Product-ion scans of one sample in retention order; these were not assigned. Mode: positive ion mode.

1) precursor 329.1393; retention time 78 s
(188.0508,6); (185.1453,4); (182.0611,2); (173.1072,4); (165.0330,6); (159.0699,2); (146.0363,3); (136.0510,12); (129.0766,5); (123.0178,3); (121.0580,10); (120.0544,100); (119.0224,2); (116.0440,8); (110.0437,6); (103.0257,14); (86.0655,12); (84.0494,4); (72.0474,3); (70.0314,5)

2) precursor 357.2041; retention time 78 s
(300.1791,7); (229.1380,6); (226.1023,16); (203.1203,7); (198.1047,7); (189.1031,5); (176.0975,10); (175.0959,6); (171.0908,5); (169.0756,14); (166.0392,5); (159.0695,8); (157.1111,9); (156.0577,13); (155.0589,85); (143.0939,24); (141.0780,18); (129.0767,39); (128.0641,6); (127.0608,100); (120.0545,9); (116.0437,14); (110.0435,52); (86.0655,27); (84.0494,17); (84.0130,7); (72.0477,6); (70.0316,39)

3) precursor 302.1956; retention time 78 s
(279.0536,7); (268.1251,3); (261.0402,5); (243.0301,2); (199.1620,9); (189.1032,11); (188.0522,3); (175.0975,3); (159.0690,3); (158.0717,3); (157.1108,18); (156.0552,3); (147.0902,2); (136.0495,5); (130.0615,3); (129.0766,9); (120.0544,7); (116.0431,3); (115.0591,2); (112.0591,2); (110.0430,11); (87.0689,6); (86.0655,100); (84.0494,10); (84.0130,2); (70.0316,7)

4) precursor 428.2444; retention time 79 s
(329.1711,17); (325.2129,8); (273.1506,6); (272.1469,36); (255.1362,5); (254.1354,26); (227.1237,5); (226.1383,24); (217.1006,6); (211.1258,5); (198.1121,4); (197.1097,31); (183.1294,10); (175.0876,13); (171.0548,4); (170.1155,12); (169.1123,100); (157.0748,9); (156.0601,10); (155.0588,86); (129.0770,11); (128.0643,4); (127.0610,50); (120.0543,4); (110.0436,6); (86.0655,6); (72.0477,7); (70.0317,33)

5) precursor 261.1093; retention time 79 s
(261.1088,7); (201.1044,4); (197.1096,17); (188.0876,10); (175.0985,5); (169.1122,7); (155.0582,25); (154.0507,38); (153.0431,6); (147.0198,7); (141.0778,10); (137.0519,4); (136.0510,57); (129.0768,6); (120.0543,53); (119.0227,13); (116.0432,10); (113.0436,18); (110.0427,9); (108.0249,7); (107.0211,100); (103.0255,9); (98.9463,8); (98.0305,5); (91.0241,10); (86.0655,10); (84.0495,8); (70.0318,17)

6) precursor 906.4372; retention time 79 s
(906.4358,100); (835.3964,6); (831.4011,6); (780.3816,9); (779.3793,36); (778.3754,85); (682.3239,8); (681.3210,19); (664.3131,4); (663.3102,11); (606.2872,4); (568.2713,9); (535.2476,4); (512.2512,14); (511.2480,64); (494.2392,5); (493.2371,18); (414.1931,9); (396.1800,7); (378.1704,4); (339.1560,4); (325.1405,4); (286.1268,5); (268.1162,7); (244.1146,4); (226.1024,6); (155.0595,4); (70.0317,3)

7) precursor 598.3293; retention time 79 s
(598.3298,100); (596.3161,6); (523.2972,3); (495.3004,5); (440.2083,4); (430.1876,16); (424.2228,3); (407.1974,8); (396.2274,5); (380.2024,4); (379.2007,14); (325.1507,4); (317.1350,3); (308.1249,9); (270.1313,7); (268.1251,12); (260.1100,12); (251.0990,3); (244.1141,6); (240.1285,4); (226.1019,4); (175.0893,4); (173.0707,4); (171.0555,8); (155.0590,8); (129.0771,13); (127.0608,6); (70.0317,4)

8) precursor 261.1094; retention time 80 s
(261.1092,6); (197.1092,16); (188.0877,9); (175.0987,5); (170.0459,6); (169.1117,7); (155.0584,24); (154.0512,34); (153.0434,6); (147.0204,6); (141.0784,8); (137.0526,5); (136.0513,53); (129.0762,6); (120.0543,57); (119.0224,11); (116.0435,10); (113.0433,13); (110.0433,11); (108.0241,7); (107.0211,100); (103.0254,8); (98.9466,6); (98.0309,5); (91.0241,12); (86.0658,9); (84.0498,11); (70.0320,21)

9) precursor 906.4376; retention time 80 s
(906.4361,100); (888.4273,3); (835.3990,6); (831.4006,6); (780.3807,8); (779.3785,33); (778.3751,91); (682.3253,6); (681.3209,18); (664.3115,3); (663.3113,11); (606.2853,4); (568.2716,11); (535.2495,4); (513.2517,3); (512.2524,16); (511.2484,62); (494.2425,4); (493.2369,21); (414.1920,8); (396.1814,9); (378.1697,4); (339.1571,4); (286.1277,5); (268.1158,8); (244.1142,4); (226.1023,6); (155.0585,4)

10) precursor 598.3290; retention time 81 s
(598.3293,100); (596.3154,7); (495.3006,5); (440.2068,3); (430.1872,11); (414.1935,4); (407.1966,7); (396.2259,5); (380.2055,3); (379.2014,18); (325.1483,4); (317.1340,3); (308.1237,9); (270.1302,6); (268.1250,12); (260.1101,10); (244.1142,7); (240.1280,5); (229.1388,3); (226.1026,6); (209.0744,3); (175.0887,4); (173.0711,4); (171.0557,10); (155.0589,10); (129.0771,14); (127.0610,6); (70.0319,4)

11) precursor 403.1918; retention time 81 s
(401.2806,23); (289.1063,26); (288.1897,21); (271.1627,11); (256.1297,29); (240.1186,14); (230.1230,11); (225.1534,24); (199.1613,13); (183.1295,16); (175.0977,12); (173.1077,11); (160.0729,11); (159.0691,88); (155.0585,37); (143.0940,12); (136.0507,11); (132.0559,12); (130.0391,14); (129.0766,100); (127.0606,41); (125.0452,31); (120.0543,33); (112.0590,16); (110.0435,21); (86.0655,42); (84.0495,32); (70.0317,38)

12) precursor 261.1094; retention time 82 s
(261.1086,8); (197.1098,15); (188.0871,8); (170.0745,5); (170.0475,21); (169.1122,6); (155.0587,24); (154.0508,35); (153.0421,6); (147.0205,7); (141.0786,10); (137.0541,5); (136.0510,57); (121.0578,5); (120.0543,81); (119.0227,13); (116.0439,11); (113.0437,16); (110.0434,12); (108.0243,7); (107.0211,100); (103.0255,15); (98.9462,8); (91.0239,11); (86.0662,8); (86.0289,7); (84.0497,8); (70.0319,19)

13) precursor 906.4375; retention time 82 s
(906.4358,100); (835.3955,7); (831.4009,6); (780.3818,10); (779.3784,35); (778.3757,92); (682.3240,7); (681.3208,21); (664.3131,3); (663.3094,12); (606.2862,4); (568.2716,8); (535.2471,4); (513.2546,4); (512.2509,15); (511.2484,67); (494.2401,5); (493.2367,20); (414.1932,8); (396.1802,8); (378.1707,4); (339.1571,5); (286.1269,5); (268.1158,8); (244.1138,5); (226.1024,6); (171.0562,3); (155.0588,5)

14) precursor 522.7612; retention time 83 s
(520.2489,12); (332.1349,23); (319.1217,11); (318.1190,65); (317.1342,11); (262.1122,14); (261.1095,100); (244.1142,10); (240.1195,7); (235.0770,11); (205.0659,10); (197.1096,8); (189.0679,9); (187.0884,8); (185.0723,7); (177.0812,9); (171.0555,31); (157.0750,8); (155.0584,19); (148.0372,10); (143.0576,13); (136.0517,13); (129.0766,20); (127.0608,11); (120.0542,16); (86.0656,12); (86.0292,13); (70.0315,10)

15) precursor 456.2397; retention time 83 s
(302.1588,17); (268.1160,19); (261.1091,22); (245.0980,39); (244.1138,22); (230.0977,33); (203.0842,11); (197.1099,14); (187.0881,26); (183.1292,27); (181.0771,11); (173.0710,22); (171.0551,38); (169.0760,10); (156.0577,12); (155.0589,68); (143.0938,13); (143.0574,20); (141.0780,11); (136.0509,36); (129.0768,36); (127.0610,100); (120.0541,16); (110.0436,20); (86.0657,28); (86.0289,14); (84.0494,14); (70.0318,61)

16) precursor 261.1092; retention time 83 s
(261.1089,9); (233.1116,6); (197.1087,9); (188.0867,7); (170.0743,9); (170.0476,43); (169.0391,5); (155.0578,26); (154.0510,41); (153.0431,6); (147.0206,6); (136.0512,73); (121.0576,6); (120.0543,92); (119.0224,14); (116.0435,11); (113.0435,16); (110.0438,9); (108.0245,6); (107.0211,100); (103.0255,17); (98.9466,7); (98.0307,7); (91.0240,12); (86.0654,5); (86.0290,13); (84.0495,10); (70.0317,19)

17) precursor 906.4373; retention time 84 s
(906.4348,100); (835.3994,5); (832.4056,3); (831.4036,6); (780.3815,9); (779.3786,33); (778.3758,89); (682.3239,6); (681.3209,20); (664.3123,4); (663.3090,11); (606.2881,4); (568.2702,9); (535.2477,4); (513.2530,3); (512.2513,16); (511.2478,65); (494.2371,4); (493.2365,19); (414.1920,9); (396.1807,8); (378.1706,3); (339.1568,5); (286.1274,5); (268.1156,7); (244.1145,5); (226.1013,6); (155.0586,5)

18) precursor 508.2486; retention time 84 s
(508.2479,33); (419.1974,16); (407.2215,9); (392.2043,7); (391.2013,26); (310.1656,15); (261.1106,8); (245.1712,9); (244.1134,6); (228.1003,7); (227.0974,46); (226.1019,7); (223.1387,5); (213.1059,17); (209.0849,12); (197.1092,7); (181.0873,6); (169.1121,5); (156.0546,9); (155.0589,13); (136.0516,9); (129.0768,12); (127.0610,13); (120.0541,7); (111.0465,6); (110.0436,100); (86.0657,19); (70.0319,9)

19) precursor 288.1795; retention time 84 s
(175.0925,7); (159.0697,4); (158.0728,8); (157.0766,5); (156.0547,5); (144.0580,4); (143.0938,26); (141.0784,4); (136.0513,6); (132.0553,4); (130.0788,5); (130.0634,4); (130.0399,5); (129.0767,95); (127.0613,4); (120.0537,24); (118.0589,8); (116.0437,7); (115.0583,4); (112.0582,5); (110.0431,32); (103.0254,7); (87.0685,6); (86.0654,100); (84.0500,29); (84.0129,5); (72.0474,31); (70.0324,15)

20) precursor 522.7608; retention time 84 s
(520.2465,5); (357.1687,3); (332.1349,5); (319.1231,3); (318.1192,19); (317.1353,5); (262.1122,14); (261.1093,100); (244.1143,4); (240.1192,3); (235.0770,3); (233.1124,4); (205.0657,4); (197.1090,3); (189.0680,3); (187.0880,4); (177.0813,3); (171.0554,10); (155.0585,9); (148.0372,3); (143.0573,4); (136.0508,10); (129.0768,9); (127.0609,4); (120.0545,7); (86.0655,4); (86.0292,4); (70.0318,4)

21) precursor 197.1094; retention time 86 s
(197.1101,31); (195.0686,6); (180.0809,5); (169.1122,18); (155.0558,6); (154.0509,100); (153.0430,17); (152.0844,5); (141.1145,10); (138.0417,25); (137.0473,7); (127.0591,2); (126.0527,3); (125.0877,2); (125.0444,2); (124.0862,35); (123.0168,4); (120.0548,3); (116.9589,2); (111.9991,4); (110.0433,10); (100.0469,11); (98.9460,5); (98.0293,5); (83.0291,3); (72.0475,13); (70.0317,39)

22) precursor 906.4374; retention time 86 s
(906.4371,100); (835.3982,6); (831.4051,6); (780.3814,10); (779.3791,34); (778.3759,93); (682.3231,6); (681.3205,19); (664.3157,4); (663.3113,9); (606.2924,4); (568.2734,9); (535.2519,3); (512.2510,16); (511.2487,59); (494.2411,4); (493.2369,20); (456.2025,3); (414.1931,11); (396.1804,9); (378.1692,4); (339.1561,5); (286.1279,5); (268.1149,8); (244.1139,5); (226.1021,5); (171.0560,3); (155.0586,4)

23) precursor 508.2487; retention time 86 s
(508.2483,32); (419.1975,15); (407.2216,8); (392.2039,8); (391.2019,25); (310.1646,13); (261.1091,20); (245.1708,25); (228.0999,7); (227.0974,49); (226.1023,6); (213.1062,17); (209.0849,12); (197.1097,8); (181.0879,5); (169.1122,9); (166.0396,6); (156.0552,10); (155.0594,16); (136.0511,15); (129.0768,17); (127.0611,16); (126.0289,6); (120.0545,10); (111.0463,7); (110.0437,100); (86.0654,32); (70.0316,13)

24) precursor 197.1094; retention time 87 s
(197.1091,29); (195.0682,3); (180.0811,5); (169.1122,23); (155.0552,6); (154.0508,100); (153.0431,18); (152.0838,5); (141.1147,8); (138.0421,11); (137.0461,6); (127.0608,3); (126.0529,4); (125.0883,2); (124.0861,40); (123.0167,2); (111.9991,5); (110.0423,4); (100.0467,12); (98.9460,3); (98.0306,8); (72.0477,12); (71.0359,2); (70.0317,37)

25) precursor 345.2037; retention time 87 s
(232.1152,2); (215.0860,4); (198.0578,6); (186.1039,11); (185.1445,4); (183.0943,3); (175.0870,20); (173.0716,3); (171.0916,16); (169.0763,7); (156.0551,4); (155.0593,4); (152.0483,8); (144.0964,8); (143.0939,100); (141.0777,11); (136.0514,4); (132.0763,4); (130.0610,2); (129.0768,11); (127.0613,14); (120.0547,7); (110.0437,14); (87.0688,5); (86.0656,61); (84.0497,7); (72.0476,26); (70.0315,6)

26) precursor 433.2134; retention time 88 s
(433.2137,100); (416.1884,6); (305.1498,11); (259.0934,8); (232.1004,16); (231.0969,84); (203.0845,8); (197.1100,5); (190.0782,11); (186.0712,13); (175.0982,45); (171.0556,5); (159.0712,9); (158.0700,67); (155.0584,13); (136.0509,6); (130.0725,6); (129.0770,17); (127.0606,15); (121.0579,10); (120.0543,99); (116.0437,27); (115.0596,11); (112.0595,12); (110.0438,8); (86.0656,14); (84.0497,5); (70.0317,22)

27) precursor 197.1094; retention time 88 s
(197.1092,32); (180.0809,6); (169.1117,22); (155.0551,6); (154.0508,100); (153.0432,20); (152.0839,5); (141.1144,10); (138.0415,8); (137.0467,6); (127.0606,2); (126.0532,3); (125.0900,3); (125.0450,2); (124.0862,43); (111.9993,5); (100.0466,13); (98.0308,11); (72.0474,13); (70.0317,48)

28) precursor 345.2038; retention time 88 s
(215.0861,3); (198.0576,5); (197.1096,2); (186.1039,10); (185.1446,5); (183.0930,3); (175.0871,20); (173.0705,3); (171.0915,15); (169.0759,7); (166.0645,2); (156.0548,3); (155.0604,3); (152.0477,9); (144.0977,10); (143.0940,100); (141.0782,9); (130.0609,3); (129.0768,7); (127.0607,12); (124.0499,2); (120.0545,6); (110.0432,12); (87.0694,3); (86.0656,58); (84.0497,6); (72.0476,23); (70.0317,5)

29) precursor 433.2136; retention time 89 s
(433.2132,95); (416.1856,6); (305.1498,14); (259.0935,6); (232.1005,14); (231.0969,79); (203.0846,7); (190.0779,12); (186.0723,11); (175.0982,42); (171.0552,5); (159.0714,10); (158.0704,59); (155.0591,13); (136.0512,6); (130.0721,7); (129.0769,13); (127.0611,16); (121.0577,11); (120.0544,100); (116.0437,30); (115.0599,10); (112.0595,12); (110.0437,10); (86.0655,11); (84.0494,6); (84.0134,6); (70.0316,18)

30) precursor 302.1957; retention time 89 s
(231.1543,4); (195.0716,3); (171.0922,6); (170.0380,5); (169.0548,6); (156.0550,3); (144.0976,5); (143.0940,100); (136.0381,3); (132.0765,6); (131.0428,2); (130.0396,20); (129.0766,7); (120.0544,8); (112.0589,2); (110.0433,6); (100.0480,4); (86.0657,19); (84.0496,7); (73.0515,2); (72.0478,57); (70.0318,6)

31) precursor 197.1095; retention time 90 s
(197.1097,27); (180.0815,5); (169.1123,23); (155.0556,6); (154.0509,100); (153.0433,19); (152.0842,4); (141.1144,13); (138.0415,4); (137.0463,6); (127.0611,2); (126.0532,4); (126.0160,2); (125.0894,2); (125.0450,2); (124.0861,42); (111.9993,5); (100.0468,9); (98.0308,17); (72.0478,12); (70.0318,42)

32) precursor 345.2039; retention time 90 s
(199.1615,4); (198.0575,6); (197.1097,3); (188.0510,6); (186.1037,9); (185.1447,4); (183.0923,4); (175.0872,17); (173.0700,3); (171.0910,13); (169.0765,6); (166.0655,3); (156.0552,3); (155.0947,4); (155.0607,4); (152.0476,8); (144.0968,7); (143.0940,100); (141.0786,9); (129.0770,10); (127.0609,12); (120.0547,8); (110.0438,13); (87.0691,4); (86.0655,73); (84.0491,7); (72.0476,22); (70.0316,6)

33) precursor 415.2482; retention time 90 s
(415.2472,6); (331.1077,7); (314.1960,24); (313.0957,6); (298.1640,11); (227.0970,7); (217.1373,19); (215.1216,6); (200.0918,5); (199.0890,42); (198.1125,7); (197.1095,50); (172.0946,9); (171.0917,75); (170.1152,14); (169.1122,100); (157.0749,8); (156.0564,5); (155.0592,23); (153.0790,11); (136.0514,14); (129.0767,11); (127.0608,21); (120.0540,6); (110.0440,8); (86.0658,10); (72.0477,10); (70.0315,35)

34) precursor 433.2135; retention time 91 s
(433.2131,89); (305.1496,14); (286.1378,19); (259.0946,7); (232.1002,13); (231.0968,69); (209.0748,6); (203.0846,9); (197.1091,8); (190.0782,8); (186.0717,11); (175.0982,42); (166.0642,6); (159.0716,8); (158.0701,55); (155.0593,16); (129.0769,19); (127.0609,17); (121.0577,10); (120.0543,100); (116.0438,30); (115.0595,12); (112.0593,14); (110.0438,10); (86.0657,10); (84.0497,8); (84.0131,7); (70.0317,22)

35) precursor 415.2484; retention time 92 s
(415.2482,5); (331.1074,6); (314.1962,22); (298.1641,11); (229.1381,5); (217.1376,20); (215.1216,4); (200.0918,5); (199.0888,45); (198.1118,7); (197.1097,44); (183.1285,5); (172.0945,8); (171.0917,73); (170.1150,13); (169.1123,100); (157.0741,5); (155.0590,20); (153.0791,12); (143.0940,5); (136.0512,10); (129.0770,8); (127.0609,15); (120.0545,5); (110.0436,6); (86.0656,8); (72.0478,10); (70.0317,34)

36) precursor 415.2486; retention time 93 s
(415.2482,5); (331.1078,5); (315.1992,4); (314.1962,21); (298.1635,12); (217.1376,19); (215.1214,4); (200.0923,6); (199.0890,43); (198.1122,6); (197.1095,42); (183.1295,4); (181.0773,5); (172.0948,8); (171.0917,73); (170.1158,11); (169.1124,100); (157.0748,5); (155.0587,15); (153.0795,11); (143.0940,4); (136.0510,7); (129.0769,8); (127.0612,13); (110.0439,7); (86.0653,8); (72.0477,10); (70.0318,38)

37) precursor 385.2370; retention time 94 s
(287.1659,10); (286.1632,58); (212.1284,5); (211.1262,34); (198.1120,3); (197.1095,20); (189.1037,27); (184.1322,15); (183.1293,100); (175.0973,3); (170.1158,4); (169.1125,26); (169.0777,3); (156.0556,3); (155.0593,4); (143.0938,3); (136.0513,24); (129.0769,9); (127.0610,7); (126.0288,3); (120.0544,17); (110.0436,13); (98.0310,5); (86.0654,14); (84.0493,4); (72.0475,6); (71.0350,3); (70.0317,36)

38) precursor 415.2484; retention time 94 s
(415.2488,4); (331.1067,4); (314.1963,22); (298.1638,11); (229.1389,4); (221.0864,9); (217.1373,17); (200.0916,4); (199.0891,43); (198.1116,5); (197.1095,42); (183.1291,5); (176.0616,5); (172.0945,8); (171.0917,70); (170.1148,13); (169.1123,100); (157.0751,5); (155.0586,16); (153.0795,10); (136.0511,8); (129.0766,9); (127.0610,11); (110.0434,10); (86.0654,7); (74.0269,4); (72.0476,10); (70.0317,36)

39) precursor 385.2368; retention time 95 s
(385.2366,3); (287.1667,9); (286.1632,57); (212.1290,6); (211.1263,36); (198.1126,2); (197.1095,21); (190.1077,3); (189.1040,27); (184.1322,13); (183.1292,100); (170.1160,3); (169.1122,26); (169.0760,3); (155.0605,3); (143.0943,3); (141.0780,3); (136.0508,16); (129.0771,8); (127.0608,7); (126.0293,3); (120.0545,14); (110.0436,9); (98.0308,6); (86.0654,15); (84.0489,4); (72.0478,7); (70.0316,37)

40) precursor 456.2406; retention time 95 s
(399.2167,7); (302.1594,16); (268.1161,6); (262.1122,13); (261.1094,100); (233.1124,5); (198.1133,5); (197.1100,53); (183.1293,4); (173.0706,6); (171.0552,16); (169.1124,7); (156.0597,7); (155.0590,49); (154.0506,4); (143.0941,4); (143.0580,7); (136.0511,34); (129.0772,11); (128.0642,7); (127.0612,66); (120.0544,9); (110.0438,7); (107.0213,6); (86.0655,8); (86.0292,7); (84.0496,4); (70.0318,24)

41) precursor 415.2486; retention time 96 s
(314.1963,22); (298.1640,10); (229.1372,6); (221.0862,10); (217.1373,17); (215.1215,5); (200.0915,5); (199.0890,46); (198.1126,6); (197.1095,43); (183.1283,5); (176.0612,7); (172.0946,8); (171.0916,74); (170.1154,12); (169.1121,100); (157.0748,5); (155.0589,16); (153.0795,12); (136.0509,10); (129.0768,11); (127.0610,13); (120.0541,5); (110.0434,12); (86.0654,8); (74.0275,5); (72.0476,11); (70.0318,39)

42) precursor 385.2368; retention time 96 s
(385.2358,2); (287.1662,9); (286.1632,55); (212.1291,5); (211.1262,37); (198.1117,3); (197.1092,21); (190.1070,3); (189.1038,27); (185.1431,2); (184.1318,13); (183.1289,100); (170.1155,3); (169.1120,28); (169.0767,2); (155.0587,5); (143.0934,3); (136.0511,13); (129.0769,7); (127.0609,6); (126.0294,3); (120.0542,9); (110.0433,11); (98.0309,4); (86.0656,14); (84.0491,4); (72.0477,5); (70.0316,38)

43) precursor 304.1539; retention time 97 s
(205.0787,6); (189.0539,10); (188.0510,100); (170.0393,6); (159.0692,11); (157.1113,9); (147.0400,6); (146.0364,48); (144.0571,11); (143.0941,10); (132.0555,5); (130.0399,4); (129.0766,2); (120.0545,3); (118.0388,7); (110.0438,3); (86.0657,21); (84.0496,2); (72.0477,17)

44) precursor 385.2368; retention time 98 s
(385.2365,2); (287.1666,9); (286.1634,54); (229.1378,3); (212.1294,6); (211.1264,36); (198.1114,3); (197.1098,18); (190.1070,4); (189.1037,26); (185.1428,3); (184.1324,13); (183.1292,100); (170.1143,2); (169.1120,26); (155.0594,5); (141.0779,3); (136.0511,11); (129.0764,7); (127.0609,8); (126.0288,3); (120.0543,10); (110.0431,8); (98.0309,5); (86.0657,14); (84.0498,4); (72.0476,7); (70.0316,46)

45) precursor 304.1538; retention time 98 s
(205.0783,7); (189.0541,12); (188.0510,100); (170.0385,6); (159.0691,11); (157.1109,13); (147.0399,6); (146.0364,53); (144.0573,12); (143.0940,10); (132.0557,6); (130.0399,5); (129.0762,2); (127.0609,3); (120.0545,3); (118.0384,7); (110.0433,3); (86.0655,28); (84.0493,3); (72.0474,18); (70.0319,2)

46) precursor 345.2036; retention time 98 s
(229.1018,5); (212.0742,10); (200.1204,6); (199.1620,6); (189.1036,18); (188.0509,18); (187.0884,6); (186.1032,5); (185.1445,5); (175.0900,7); (169.0770,10); (166.0641,9); (157.0752,12); (155.0953,9); (155.0586,6); (146.0369,7); (143.0943,42); (141.0780,17); (130.0793,9); (129.0766,100); (127.0609,13); (120.0533,12); (112.0584,5); (110.0434,26); (86.0655,97); (84.0495,12); (72.0479,36); (70.0317,13)

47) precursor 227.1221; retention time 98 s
(227.1221,56); (210.0937,3); (199.1252,39); (182.0991,3); (171.1292,3); (171.0529,9); (170.0471,100); (169.0403,10); (158.0097,3); (154.0993,6); (153.1154,25); (153.0419,5); (143.0569,6); (136.0872,41); (128.0815,3); (126.0164,7); (125.0454,4); (124.0855,4); (120.0536,4); (114.0639,12); (114.0277,27); (98.0181,4); (86.0653,28); (86.0291,45); (84.0494,3); (84.0127,3); (80.0172,4); (68.0156,11)

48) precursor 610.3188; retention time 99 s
(610.3183,66); (554.2987,9); (553.2956,25); (536.2883,7); (535.2840,17); (507.2898,7); (457.2424,11); (456.2395,41); (422.1962,7); (381.2047,10); (353.2091,16); (343.1516,7); (325.1397,19); (287.1660,8); (286.1629,40); (286.1274,24); (268.1159,27); (250.1037,14); (211.1262,14); (189.0673,13); (183.1292,25); (171.0557,19); (156.0606,11); (155.0586,98); (129.0768,12); (128.0643,8); (127.0610,100); (70.0315,15)

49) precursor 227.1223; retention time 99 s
(227.1221,46); (210.0952,3); (199.1251,34); (182.0977,4); (181.1124,3); (171.1279,3); (171.0527,9); (170.0473,100); (169.0395,9); (158.0098,5); (154.0997,5); (153.1157,27); (153.0419,6); (143.0574,6); (136.0872,37); (128.0809,3); (126.0173,6); (125.0454,3); (124.0863,3); (114.0638,11); (114.0275,32); (98.0185,5); (86.0658,32); (86.0290,47); (84.0493,3); (80.0178,3); (69.0355,3); (68.0158,12)

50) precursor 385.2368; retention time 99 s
(385.2358,2); (287.1666,9); (286.1634,57); (229.1384,5); (212.1290,5); (211.1265,36); (198.1117,3); (197.1095,19); (190.1078,2); (189.1036,28); (184.1326,13); (183.1292,100); (175.0975,3); (170.1151,3); (169.1123,25); (155.0590,6); (141.0785,2); (136.0509,8); (129.0767,7); (127.0608,9); (126.0295,3); (120.0545,8); (110.0432,8); (98.0306,5); (86.0655,12); (84.0498,3); (72.0474,7); (70.0317,35)

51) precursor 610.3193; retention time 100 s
(610.3186,71); (554.2977,10); (553.2960,27); (536.2880,7); (535.2852,17); (507.2885,6); (457.2430,13); (456.2409,42); (422.1989,6); (381.2057,11); (353.2089,17); (325.1403,18); (287.1661,8); (286.1634,44); (286.1279,21); (268.1159,27); (250.1041,14); (244.1144,6); (211.1262,13); (189.0675,13); (183.1296,26); (171.0550,19); (156.0600,11); (155.0590,100); (129.0767,10); (128.0638,9); (127.0610,97); (70.0316,15)

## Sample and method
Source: Paenibacillus
Mass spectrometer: impact HD
This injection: time: 48 h; medium: Nutrient Broth; material: bacterial culture extract
Data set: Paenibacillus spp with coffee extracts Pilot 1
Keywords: Paenibacillus, Coffee
Accession: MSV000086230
